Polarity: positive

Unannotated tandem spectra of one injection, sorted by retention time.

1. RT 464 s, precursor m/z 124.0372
83.058:361 99.949:192 124.037:999

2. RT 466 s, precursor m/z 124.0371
83.060:278 124.036:999

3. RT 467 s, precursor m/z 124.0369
107.060:298 124.037:999

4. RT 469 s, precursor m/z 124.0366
123.092:100 124.039:297 124.086:999

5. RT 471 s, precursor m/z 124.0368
98.977:333 124.035:999

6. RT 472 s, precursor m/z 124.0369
81.069:145 124.038:999

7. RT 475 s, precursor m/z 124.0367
123.089:170 123.967:32 124.036:267 124.087:999

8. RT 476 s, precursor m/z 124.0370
123.094:164 124.037:478 124.087:999

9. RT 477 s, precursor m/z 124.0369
96.073:490 124.037:999

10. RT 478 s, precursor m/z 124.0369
122.966:48 123.094:143 124.040:209 124.087:999

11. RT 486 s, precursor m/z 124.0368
83.060:282 84.057:394 106.075:225 124.034:999

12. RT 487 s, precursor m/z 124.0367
83.058:279 124.037:999

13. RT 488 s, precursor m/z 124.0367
83.055:264 96.053:379 124.038:999

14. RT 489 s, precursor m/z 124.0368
123.058:29 124.038:150 124.087:999

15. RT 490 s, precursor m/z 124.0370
123.084:128 123.967:20 124.037:175 124.088:999

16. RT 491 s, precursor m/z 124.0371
83.065:259 112.039:213 124.037:999

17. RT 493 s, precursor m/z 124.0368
116.972:187 124.037:999

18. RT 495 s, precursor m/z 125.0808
83.071:999

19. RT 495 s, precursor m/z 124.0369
83.061:384 96.082:338 124.038:999

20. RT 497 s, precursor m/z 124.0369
83.061:238 108.067:92 115.964:113 124.037:999

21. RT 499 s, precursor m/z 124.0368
84.043:204 124.036:999

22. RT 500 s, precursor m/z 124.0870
81.069:53 83.062:39 124.088:999

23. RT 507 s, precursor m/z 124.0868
82.945:18 124.087:999

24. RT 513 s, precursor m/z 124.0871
123.092:101 123.884:26 124.040:137 124.087:999

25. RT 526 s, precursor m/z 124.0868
95.084:20 124.087:999

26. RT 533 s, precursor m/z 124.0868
107.063:27 124.087:999

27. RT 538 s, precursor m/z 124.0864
123.083:59 123.965:8 124.034:137 124.086:999

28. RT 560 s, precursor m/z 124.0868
123.081:153 123.108:42 123.963:45 124.035:113 124.087:999

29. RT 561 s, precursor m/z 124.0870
107.050:21 124.087:999

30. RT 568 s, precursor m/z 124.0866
83.060:24 124.086:999
